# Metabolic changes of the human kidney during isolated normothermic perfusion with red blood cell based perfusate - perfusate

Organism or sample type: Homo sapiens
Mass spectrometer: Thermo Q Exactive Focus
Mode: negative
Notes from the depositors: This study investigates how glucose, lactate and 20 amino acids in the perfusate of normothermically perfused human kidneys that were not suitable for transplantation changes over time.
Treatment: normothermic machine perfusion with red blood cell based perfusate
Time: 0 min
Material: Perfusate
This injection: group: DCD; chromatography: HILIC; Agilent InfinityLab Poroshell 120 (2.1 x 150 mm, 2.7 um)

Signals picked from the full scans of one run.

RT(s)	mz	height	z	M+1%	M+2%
713	185.941	2.0e5	-	-	-
713	163.024	1.4e5	-	-	-
713	195.935	2.3e5	-	-	-
713	117.019	1.2e5	-	-	-
714	205.034	1.2e5	-	-	-
714	270.908	1.1e5	-	-	-
714	236.920	1.1e5	-	-	-
714	436.884	8.3e4	-	-	-
715	180.900	2.0e5	-	-	-
715	186.929	1.5e5	-	-	-
715	149.009	1.1e5	-	-	-
715	268.938	1.1e5	-	-	-
715	313.355	1.0e5	-	-	-
715	201.412	2.6e5	-	-	-
715	196.914	2.5e5	-	-	-
715	360.957	9.1e4	-	-	-
715	162.893	1.7e5	-	-	-
715	819.870	1.4e5	-	-	-
715	312.965	8.7e4	-	-	-
715	378.912	7.3e4	-	-	-
715	452.844	7.2e4	-	-	-
715	350.049	6.4e4	-	-	-
716	121.039	2.3e5	-	-	-
716	78.956	2.2e5	-	-	-
716	329.029	1.1e5	-	-	-
716	160.893	9.8e4	-	-	-
716	256.871	1.0e5	-	-	-
717	111.000	6.7e4	-	-	-
717	165.951	1.5e5	-	-	-
717	450.845	1.3e5	-	-	-
717	294.890	9.1e4	-	-	-
717	373.905	7.0e4	-	-	-
717	193.911	1.6e5	-	-	-
717	194.409	1.5e5	-	-	-
717	130.087	1.0e5	-	-	-
717	235.923	7.5e4	-	-	-
717	585.972	5.9e4	-	-	-
717	159.893	1.2e5	-	-	-
718	129.092	6.1e4	-	-	-
718	252.943	8.3e4	-	-	-
718	162.982	8.1e4	-	-	-
718	96.960	6.1e4	-	-	-
718	90.028	5.8e4	-	-	-
718	174.900	1.5e5	-	-	-
718	157.087	9.6e4	-	-	-
718	250.144	6.9e4	-	-	-
718	302.836	6.3e4	-	-	-
718	149.009	6.0e4	-	-	-
719	332.083	1.4e5	-	-	-
719	233.154	1.2e5	-	-	-
719	206.942	9.5e4	-	-	-
719	350.749	1.7e5	-	-	-
719	217.002	1.2e5	-	-	-
719	171.139	1.0e5	-	-	-
719	168.050	9.8e4	-	-	-
719	270.908	8.3e4	-	-	-
720	378.912	5.8e4	-	-	-
720	131.071	5.3e4	-	-	-
720	203.914	1.1e5	-	-	-
720	294.998	6.5e4	-	-	-
720	118.999	5.1e4	-	-	-
721	174.012	7.5e4	-	-	-
721	349.098	7.1e4	-	-	-
721	116.035	5.2e4	-	-	-
721	446.028	4.8e4	-	-	-
721	348.816	1.3e5	-	-	-
721	721.823	1.0e5	-	-	-
721	809.803	9.9e4	-	-	-
721	252.943	8.6e4	-	-	-
721	160.893	6.7e4	-	-	-
722	307.876	1.6e5	-	-	-
722	272.063	6.0e4	-	-	-
722	166.023	4.8e4	-	-	-
722	127.001	3.1e4	-	-	-
722	897.782	8.7e4	-	-	-
722	119.000	5.1e4	-	-	-
722	585.973	3.9e4	-	-	-
723	633.842	1.2e5	-	-	-
723	164.011	7.6e4	-	-	-
723	157.087	6.8e4	-	-	-
723	96.960	4.9e4	-	-	-
723	926.326	4.8e4	-	-	-
723	122.023	3.2e4	-	-	-
723	161.046	9.1e4	-	-	-
723	182.093	8.3e4	-	-	-
724	306.875	2.2e5	-	-	-
724	162.982	8.3e4	-	-	-
724	131.071	5.0e4	-	-	-
724	582.803	3.5e4	-	-	-
724	394.872	3.5e4	-	-	-
724	740.801	2.2e5	-	-	-
724	156.895	1.4e5	-	-	-
724	174.012	8.0e4	-	-	-
724	250.144	7.1e4	-	-	-
724	373.905	4.2e4	-	-	-
725	167.057	1.0e5	-	-	-
725	916.760	9.2e4	-	-	-
725	828.780	5.9e4	-	-	-
725	166.023	4.9e4	-	-	-
725	117.928	3.1e4	-	-	-
725	123.021	9.6e4	-	-	-
725	366.043	4.4e4	-	-	-
725	119.070	4.0e4	-	-	-
725	290.107	3.8e4	-	-	-
726	446.026	5.6e4	-	-	-
726	147.066	5.2e4	-	-	-
726	486.853	4.3e4	-	-	-
726	545.862	8.2e4	-	-	-
726	430.832	6.4e4	-	-	-
726	172.958	5.3e4	-	-	-
726	187.107	8.5e4	-	-	-
726	171.139	7.9e4	-	-	-
726	201.025	7.6e4	-	-	-
726	182.093	7.5e4	-	-	-
726	165.040	6.4e4	-	-	-
726	119.069	5.9e4	-	-	-
726	350.748	5.8e4	-	-	-
726	325.184	3.5e4	-	-	-
727	254.370	6.1e4	-	-	-
727	445.793	4.8e4	-	-	-
727	378.912	3.0e4	-	-	-
727	79.957	3.4e4	-	-	-
727	652.821	1.0e5	-	-	-
727	157.087	7.6e4	-	-	-
727	168.050	7.3e4	-	-	-
727	203.914	6.2e4	-	-	-
727	847.758	5.5e4	-	-	-
727	128.951	5.5e4	-	-	-
727	152.035	5.4e4	-	-	-
727	86.974	5.1e4	-	-	-
728	313.355	5.0e4	-	-	-
728	123.902	9.7e4	-	-	-
728	294.889	3.1e4	-	-	-
728	675.960	8.3e4	-	-	-
729	196.895	6.7e4	-	-	-
729	125.900	4.5e4	-	-	-
729	131.071	3.6e4	-	-	-
729	312.857	3.2e4	-	-	-
729	117.004	1.2e5	-	-	-
729	343.820	9.8e4	-	-	-
729	583.818	4.9e4	-	-	-
729	797.889	8.7e4	-	-	-
729	311.352	5.6e4	-	-	-
729	759.779	5.0e4	-	-	-
729	151.051	3.7e4	-	-	-
729	167.984	3.4e4	-	-	-
730	671.799	5.4e4	-	-	-
730	294.894	4.4e4	-	-	-
730	288.083	4.0e4	-	-	-
730	816.710	6.5e4	-	-	-
730	219.175	6.3e4	-	-	-
730	241.217	5.4e4	-	-	-
730	427.835	5.1e4	-	-	-
730	444.796	4.4e4	-	-	-
730	394.872	3.8e4	-	-	-
730	640.002	3.4e4	-	-	-
730	157.087	6.5e4	-	-	-
730	690.775	3.7e4	-	-	-
731	467.047	1.2e5	-	-	-
731	604.794	8.4e4	-	-	-
731	172.958	6.5e4	-	-	-
731	430.298	5.0e4	-	-	-
731	954.712	4.1e4	-	-	-
731	344.319	1.1e5	-	-	-
731	446.027	3.8e4	-	-	-
731	389.880	1.8e5	-	-	-
731	348.104	1.2e5	-	-	-
731	157.043	9.5e4	-	-	-
731	264.960	5.7e4	-	-	-
731	351.097	5.2e4	-	-	-
731	86.974	4.3e4	-	-	-
731	345.317	4.2e4	-	-	-
732	384.055	2.4e5	1	17	-
732	160.968	6.6e4	-	-	-
732	122.025	4.0e4	-	-	-
732	290.889	2.6e5	-	-	-
732	214.916	2.1e5	-	-	-
732	346.855	1.3e5	-	-	-
732	778.756	1.0e5	-	-	-
732	182.093	8.7e4	-	-	-
732	501.000	6.9e4	-	-	-
732	134.865	5.2e4	-	-	-
732	296.913	3.3e4	-	-	-
732	370.865	3.3e4	-	-	-
732	312.868	1.3e5	-	-	-
732	196.926	6.2e4	-	-	-
732	560.776	5.0e4	-	-	-
732	327.839	4.8e4	-	-	-
732	245.015	4.5e4	-	-	-
733	156.893	9.9e4	-	-	-
733	342.316	8.8e4	-	-	-
733	281.248	5.6e4	-	-	-
733	248.973	4.5e4	-	-	-
733	236.861	4.0e4	-	-	-
733	125.900	5.8e4	-	-	-
733	351.090	3.5e4	-	-	-
733	151.040	3.4e4	-	-	-
733	136.991	5.4e4	-	-	-
733	432.300	3.6e4	-	-	-
733	406.876	3.5e4	-	-	-
734	213.916	2.7e5	-	-	-
734	428.830	2.6e5	-	-	-
734	250.868	1.7e5	-	-	-
734	640.751	1.2e5	-	-	-
734	187.107	9.2e4	-	-	-
734	466.786	8.7e4	-	-	-
734	157.044	7.5e4	-	-	-
734	344.818	7.4e4	-	-	-
734	597.973	6.2e4	-	-	-
734	173.282	6.0e4	-	-	-
734	309.899	5.7e4	-	-	-
734	186.077	4.9e4	-	-	-
734	482.032	4.6e4	-	-	-
734	351.100	3.7e4	-	-	-
734	109.029	3.2e4	-	-	-
734	274.938	4.9e4	-	-	-
734	119.000	4.7e4	-	-	-
734	119.070	4.1e4	-	-	-
734	678.705	5.4e4	-	-	-
734	116.978	3.3e4	-	-	-
735	139.975	1.5e5	-	-	-
735	445.079	9.4e4	-	-	-
735	139.994	7.6e4	-	-	-
735	256.966	5.8e4	-	-	-
735	562.764	5.6e4	-	-	-
735	177.964	4.8e4	-	-	-
735	125.899	4.4e4	-	-	-
735	542.053	3.6e4	-	-	-
735	341.318	3.0e4	-	-	-
735	160.949	1.4e5	-	-	-
735	273.937	1.4e5	-	-	-
735	481.987	8.6e4	-	-	-
735	103.003	7.9e4	-	-	-
735	501.995	7.3e4	-	-	-
735	156.012	3.9e4	-	-	-
735	149.109	3.2e4	-	-	-
735	274.931	2.4e5	-	-	-
735	194.946	9.3e4	-	-	-
735	446.073	6.7e4	-	-	-
735	393.856	3.4e4	-	-	-
735	393.877	3.3e4	-	-	-
736	408.866	1.9e5	-	-	-
736	174.890	1.0e5	-	-	-
736	349.098	7.9e4	-	-	-
736	296.873	7.0e4	-	-	-
736	621.929	7.0e4	-	-	-
736	410.845	7.0e4	-	-	-
736	386.034	6.4e4	-	-	-
736	290.934	5.1e4	-	-	-
736	445.034	4.0e4	-	-	-
736	252.892	3.9e4	-	-	-
736	294.902	7.7e4	-	-	-
736	272.879	5.8e4	-	-	-
736	176.935	4.1e4	-	-	-
736	354.924	3.8e4	-	-	-
736	212.957	1.9e5	-	-	-
736	95.986	5.1e4	-	-	-
736	131.071	4.8e4	-	-	-
736	119.000	3.9e4	-	-	-
736	229.001	3.8e4	-	-	-
736	179.056	3.6e4	-	-	-
737	311.892	1.2e5	-	-	-
737	87.045	7.0e4	-	-	-
737	168.980	6.3e4	-	-	-
737	172.958	5.9e4	-	-	-
737	343.322	5.5e4	-	-	-
737	430.298	5.0e4	-	-	-
737	241.217	4.9e4	-	-	-
737	184.994	4.6e4	-	-	-
737	175.005	1.2e5	-	-	-
737	174.906	1.0e5	-	-	-
737	116.959	9.5e4	-	-	-
737	160.968	7.0e4	-	-	-
737	122.033	4.2e4	-	-	-
737	125.900	3.5e4	-	-	-
737	348.844	1.2e5	-	-	-
737	324.034	3.8e4	-	-	-
737	296.882	3.3e4	-	-	-
737	79.957	3.2e4	-	-	-
737	98.972	3.1e4	-	-	-
737	374.866	3.0e4	-	-	-
738	258.918	8.3e4	-	-	-
738	234.379	4.3e4	-	-	-
738	347.002	3.0e4	-	-	-
738	182.093	9.0e4	-	-	-
738	797.888	3.7e4	-	-	-
738	174.899	1.2e5	-	-	-
738	76.979	8.9e4	-	-	-
738	287.397	7.6e4	-	-	-
738	207.014	6.1e4	-	-	-
738	160.968	5.2e4	-	-	-
738	156.895	4.5e4	-	-	-
738	386.052	3.4e4	-	-	-
738	399.837	3.4e4	-	-	-
738	351.094	3.2e4	-	-	-
739	157.042	8.4e4	-	-	-
739	187.107	7.3e4	-	-	-
739	202.916	6.4e4	-	-	-
739	156.012	5.4e4	-	-	-
739	139.000	5.0e4	-	-	-
739	280.908	3.5e4	-	-	-
739	134.894	3.3e4	-	-	-
739	135.045	3.1e4	-	-	-
739	158.994	2.7e5	-	-	-
739	78.956	8.7e4	-	-	-
739	174.908	8.3e4	-	-	-
739	394.872	7.7e4	-	-	-
739	147.066	5.7e4	-	-	-
739	119.069	6.2e4	-	-	-
740	171.139	8.7e4	-	-	-
740	334.850	6.0e4	-	-	-
740	220.887	5.5e4	-	-	-
740	430.848	5.1e4	-	-	-
740	145.050	5.0e4	-	-	-
740	315.254	4.6e4	-	-	-
740	253.217	4.0e4	-	-	-
740	762.783	3.7e4	-	-	-
740	311.352	3.6e4	-	-	-
740	332.871	2.1e5	-	-	-
740	193.023	1.9e5	-	-	-
740	546.790	6.5e4	-	-	-
740	684.713	5.1e4	-	-	-
740	139.081	3.8e4	-	-	-
740	289.075	1.8e5	-	-	-
740	205.035	1.4e5	-	-	-
740	330.882	1.3e5	-	-	-
740	157.050	1.2e5	-	-	-
740	412.856	1.0e5	-	-	-
740	624.776	7.6e4	-	-	-
740	411.862	6.7e4	-	-	-
740	90.028	4.6e4	-	-	-
740	160.968	4.0e4	-	-	-
740	490.869	3.1e4	-	-	-
740	228.004	3.1e4	-	-	-
741	144.975	1.4e5	-	-	-
741	236.918	8.5e4	-	-	-
741	668.739	7.5e4	-	-	-
741	450.812	6.4e4	-	-	-
741	140.981	4.0e4	-	-	-
741	143.035	3.7e4	-	-	-
741	119.061	3.2e4	-	-	-
741	296.894	1.3e5	-	-	-
741	149.009	9.6e4	-	-	-
741	474.895	9.0e4	-	-	-
741	582.001	7.5e4	-	-	-
741	190.035	6.7e4	-	-	-
741	646.757	6.0e4	-	-	-
741	315.041	2.2e5	-	-	-
741	177.040	2.1e5	-	-	-
741	373.906	1.3e5	-	-	-
741	163.024	1.3e5	-	-	-
741	608.803	1.3e5	-	-	-
741	195.051	1.2e5	-	-	-
741	280.899	1.1e5	-	-	-
741	191.055	8.5e4	-	-	-
741	247.990	8.3e4	-	-	-
741	274.960	6.5e4	-	-	-
741	360.932	5.7e4	-	-	-
741	290.860	5.6e4	-	-	-
741	119.000	5.3e4	-	-	-
741	605.956	4.5e4	-	-	-
741	302.890	3.2e4	-	-	-
742	234.894	2.5e5	-	-	-
742	336.970	1.7e5	-	-	-
742	530.817	1.3e5	-	-	-
742	240.973	1.3e5	-	-	-
742	252.905	1.2e5	-	-	-
742	115.003	9.2e4	-	-	-
742	189.077	8.1e4	-	-	-
742	434.838	6.8e4	-	-	-
742	158.046	6.5e4	-	-	-
742	205.071	6.3e4	-	-	-
742	440.827	5.0e4	-	-	-
742	380.876	4.1e4	-	-	-
742	161.045	2.2e5	-	-	-
742	162.041	1.6e5	-	-	-
742	149.072	1.1e5	-	-	-
742	376.963	8.7e4	-	-	-
742	186.077	8.4e4	-	-	-
742	132.030	7.0e4	-	-	-
742	232.915	6.6e4	-	-	-
742	659.986	6.5e4	-	-	-
742	265.147	4.5e4	-	-	-
742	220.944	2.7e5	-	-	-
742	229.119	8.4e4	-	-	-
742	173.071	5.2e4	-	-	-
742	214.939	4.4e4	-	-	-
742	293.926	4.2e4	-	-	-
742	443.831	4.2e4	-	-	-
742	152.035	4.1e4	-	-	-
742	612.820	4.1e4	-	-	-
742	276.949	3.8e4	-	-	-
742	318.921	3.7e4	-	-	-
742	144.030	3.3e4	-	-	-
743	378.897	1.7e5	-	-	-
743	630.784	1.3e5	-	-	-
743	414.874	1.1e5	-	-	-
743	466.058	9.8e4	-	-	-
743	199.170	8.3e4	-	-	-
743	378.916	7.0e4	-	-	-
